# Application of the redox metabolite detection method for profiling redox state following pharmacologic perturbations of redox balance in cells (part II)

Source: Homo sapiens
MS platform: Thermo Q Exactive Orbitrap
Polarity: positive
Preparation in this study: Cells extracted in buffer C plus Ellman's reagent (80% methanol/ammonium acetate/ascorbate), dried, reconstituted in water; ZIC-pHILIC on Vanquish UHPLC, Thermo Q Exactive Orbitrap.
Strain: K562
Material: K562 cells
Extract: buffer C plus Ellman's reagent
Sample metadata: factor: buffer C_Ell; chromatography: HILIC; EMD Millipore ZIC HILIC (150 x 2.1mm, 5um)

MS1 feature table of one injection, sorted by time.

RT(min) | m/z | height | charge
9.08 | 641.125 | 2.5e5 | -
9.08 | 73.901 | 2.5e5 | -
9.08 | 158.154 | 2.4e5 | -
9.08 | 172.115 | 2.4e5 | -
9.08 | 187.126 | 1.9e5 | -
9.08 | 123.040 | 1.7e5 | -
9.11 | 174.039 | 9.5e5 | -
9.11 | 81.033 | 8.5e5 | -
9.11 | 73.789 | 7.8e5 | -
9.11 | 428.035 | 4.8e5 | -
9.11 | 151.047 | 4.6e5 | -
9.11 | 193.060 | 4.4e5 | -
9.11 | 112.039 | 3.8e5 | -
9.11 | 358.163 | 3.7e5 | -
9.11 | 331.029 | 3.6e5 | -
9.11 | 418.067 | 2.8e5 | -
9.11 | 228.232 | 2.5e5 | -
9.11 | 75.100 | 2.1e5 | -
9.11 | 152.031 | 2.0e5 | -
9.15 | 92.016 | 6.6e5 | -
9.15 | 524.056 | 6.1e5 | -
9.15 | 130.041 | 5.7e5 | -
9.15 | 114.091 | 5.6e5 | -
9.15 | 130.059 | 5.5e5 | -
9.15 | 272.171 | 4.5e5 | -
9.15 | 112.023 | 4.4e5 | -
9.15 | 177.123 | 4.2e5 | -
9.15 | 119.085 | 1.9e5 | -
9.15 | 85.052 | 1.7e5 | -
9.18 | 131.047 | 1.1e6 | -
9.18 | 85.048 | 9.5e5 | -
9.18 | 147.123 | 9.4e5 | -
9.18 | 147.085 | 7.1e5 | -
9.18 | 293.145 | 6.8e5 | -
9.18 | 434.062 | 6.2e5 | -
9.18 | 190.118 | 5.9e5 | -
9.18 | 149.083 | 5.3e5 | -
9.18 | 789.128 | 5.0e5 | -
9.18 | 914.142 | 4.5e5 | -
9.18 | 220.081 | 3.9e5 | -
9.18 | 173.092 | 2.2e5 | -
9.18 | 129.848 | 2.1e5 | -
9.18 | 130.253 | 2.0e5 | -
9.22 | 147.095 | 4.9e5 | -
9.22 | 147.090 | 4.5e5 | -
9.22 | 147.056 | 4.0e5 | -
9.22 | 130.032 | 3.2e5 | -
9.22 | 126.015 | 2.3e5 | -
9.22 | 146.833 | 2.0e5 | -
9.26 | 130.043 | 1.0e6 | -
9.26 | 108.011 | 9.9e5 | -
9.26 | 147.029 | 9.2e5 | -
9.26 | 130.010 | 7.2e5 | -
9.26 | 126.026 | 5.8e5 | -
9.26 | 458.100 | 4.9e5 | -
9.29 | 258.075 | 9.8e5 | -
9.29 | 127.021 | 8.5e5 | -
9.29 | 143.048 | 6.2e5 | -
9.29 | 127.019 | 5.3e5 | -
9.29 | 628.075 | 4.5e5 | -
9.29 | 383.089 | 3.9e5 | -
9.29 | 503.061 | 3.4e5 | -
9.29 | 760.127 | 2.8e5 | -
9.29 | 876.106 | 2.3e5 | -
9.29 | 147.099 | 1.9e5 | -
9.29 | 389.177 | 1.8e5 | -
9.29 | 117.066 | 1.3e5 | -
9.33 | 633.118 | 9.7e5 | -
9.33 | 758.132 | 6.5e5 | -
9.33 | 751.093 | 6.0e5 | -
9.33 | 265.113 | 5.8e5 | -
9.33 | 323.144 | 4.8e5 | -
9.33 | 708.128 | 4.5e5 | -
9.33 | 583.114 | 3.3e5 | -
9.33 | 126.028 | 3.0e5 | -
9.33 | 368.081 | 2.6e5 | -
9.33 | 167.048 | 2.5e5 | -
9.33 | 125.984 | 2.5e5 | -
9.33 | 133.020 | 2.3e5 | -
9.33 | 449.050 | 2.1e5 | -
9.33 | 420.318 | 2.0e5 | -
9.33 | 215.069 | 1.9e5 | -
9.33 | 351.055 | 1.9e5 | -
9.33 | 536.164 | 1.8e5 | -
9.33 | 133.101 | 1.4e5 | -
9.36 | 134.058 | 7.3e5 | -
9.36 | 199.180 | 4.4e5 | -
9.36 | 951.155 | 3.1e5 | -
9.36 | 70.029 | 2.3e5 | -
9.36 | 502.066 | 1.5e5 | -
9.36 | 277.102 | 1.2e5 | -
9.40 | 72.044 | 8.1e5 | -
9.40 | 266.086 | 6.8e5 | -
9.40 | 113.023 | 5.3e5 | -
9.40 | 775.071 | 4.1e5 | -
9.40 | 387.035 | 3.1e5 | -
9.40 | 130.022 | 2.1e5 | -
9.40 | 91.052 | 2.0e5 | -
9.40 | 304.113 | 1.8e5 | -
9.40 | 136.021 | 1.7e5 | -
9.40 | 204.134 | 1.6e5 | -
9.40 | 433.330 | 1.6e5 | -
9.40 | 753.089 | 1.3e5 | -
9.40 | 119.085 | 1.2e5 | -
9.43 | 204.043 | 9.7e5 | -
9.43 | 190.071 | 9.5e5 | -
9.43 | 375.040 | 9.0e5 | -
9.43 | 159.029 | 7.1e5 | -
9.43 | 567.049 | 6.2e5 | 1
9.43 | 273.018 | 5.1e5 | -
9.43 | 868.365 | 5.1e5 | 2
9.43 | 333.069 | 4.6e5 | -
9.43 | 589.282 | 3.4e5 | -
9.43 | 233.076 | 3.4e5 | -
9.43 | 111.008 | 3.3e5 | -
9.43 | 249.184 | 3.1e5 | -
9.43 | 263.087 | 3.1e5 | -
9.43 | 210.087 | 2.9e5 | -
9.43 | 361.171 | 2.9e5 | -
9.43 | 195.122 | 2.7e5 | -
9.43 | 301.113 | 2.6e5 | -
9.43 | 450.104 | 2.5e5 | -
9.43 | 176.103 | 2.5e5 | -
9.43 | 465.015 | 2.4e5 | -
9.43 | 191.066 | 2.2e5 | -
9.43 | 313.142 | 2.1e5 | -
9.43 | 462.146 | 2.0e5 | -
9.43 | 525.043 | 2.0e5 | -
9.43 | 258.520 | 2.0e5 | -
9.43 | 97.028 | 1.9e5 | -
9.43 | 316.059 | 1.8e5 | -
9.43 | 258.054 | 1.6e5 | -
9.43 | 360.060 | 1.6e5 | -
9.43 | 101.016 | 1.5e5 | -
9.43 | 146.045 | 1.4e5 | -
9.43 | 74.060 | 1.4e5 | -
9.43 | 391.283 | 1.2e5 | -
9.43 | 308.069 | 7.7e4 | -
9.47 | 375.052 | 8.1e5 | -
9.47 | 551.072 | 5.6e5 | 1
9.47 | 391.017 | 5.4e5 | -
9.47 | 361.056 | 4.8e5 | -
9.47 | 383.038 | 4.1e5 | -
9.47 | 284.028 | 3.6e5 | -
9.47 | 516.032 | 3.3e5 | -
9.47 | 449.036 | 3.3e5 | -
9.47 | 500.055 | 3.2e5 | -
9.47 | 231.097 | 3.0e5 | -
9.47 | 232.042 | 2.8e5 | -
9.47 | 101.060 | 2.5e5 | -
9.47 | 378.083 | 2.4e5 | -
9.47 | 100.075 | 2.0e5 | -
9.47 | 279.101 | 2.0e5 | -
9.47 | 104.074 | 1.8e5 | -
9.47 | 416.066 | 1.6e5 | -
9.47 | 360.149 | 1.4e5 | -
9.47 | 228.111 | 1.4e5 | -
9.47 | 219.174 | 1.4e5 | -
9.47 | 83.270 | 1.3e5 | -
9.47 | 255.058 | 1.2e5 | -
9.47 | 730.108 | 1.1e5 | -
9.50 | 162.076 | 9.0e5 | -
9.50 | 333.176 | 8.9e5 | 1
9.50 | 263.073 | 6.7e5 | -
9.50 | 267.097 | 5.1e5 | -
9.50 | 391.193 | 4.0e5 | -
9.50 | 219.097 | 3.9e5 | -
9.50 | 274.103 | 3.5e5 | -
9.50 | 281.061 | 3.5e5 | -
9.50 | 234.076 | 2.8e5 | -
9.50 | 227.102 | 2.8e5 | -
9.50 | 120.044 | 2.5e5 | -
9.50 | 144.982 | 2.5e5 | -
9.50 | 172.116 | 2.2e5 | -
9.50 | 226.180 | 1.7e5 | -
9.50 | 163.133 | 1.6e5 | -
9.50 | 148.096 | 1.6e5 | -
9.50 | 356.279 | 1.6e5 | -
9.50 | 169.986 | 1.5e5 | -
9.50 | 178.071 | 1.5e5 | -
9.50 | 111.074 | 1.4e5 | -
9.50 | 495.139 | 1.4e5 | -
9.54 | 239.138 | 5.9e5 | -
9.54 | 190.107 | 4.8e5 | -
9.54 | 147.168 | 4.3e5 | -
9.54 | 338.341 | 4.1e5 | -
9.54 | 760.582 | 2.5e5 | -
9.54 | 144.065 | 2.5e5 | -
9.54 | 480.082 | 1.6e5 | -
9.54 | 251.000 | 1.4e5 | -
9.58 | 86.096 | 4.5e5 | -
9.58 | 363.187 | 3.7e5 | -
9.61 | 582.209 | 1.1e6 | -
9.61 | 242.076 | 9.0e5 | -
9.65 | 184.126 | 6.4e5 | -
9.68 | 184.346 | 1.0e6 | -
9.68 | 378.123 | 8.1e5 | -
9.68 | 80.973 | 4.0e5 | -
9.72 | 572.186 | 8.5e5 | -
9.72 | 166.062 | 6.7e5 | -
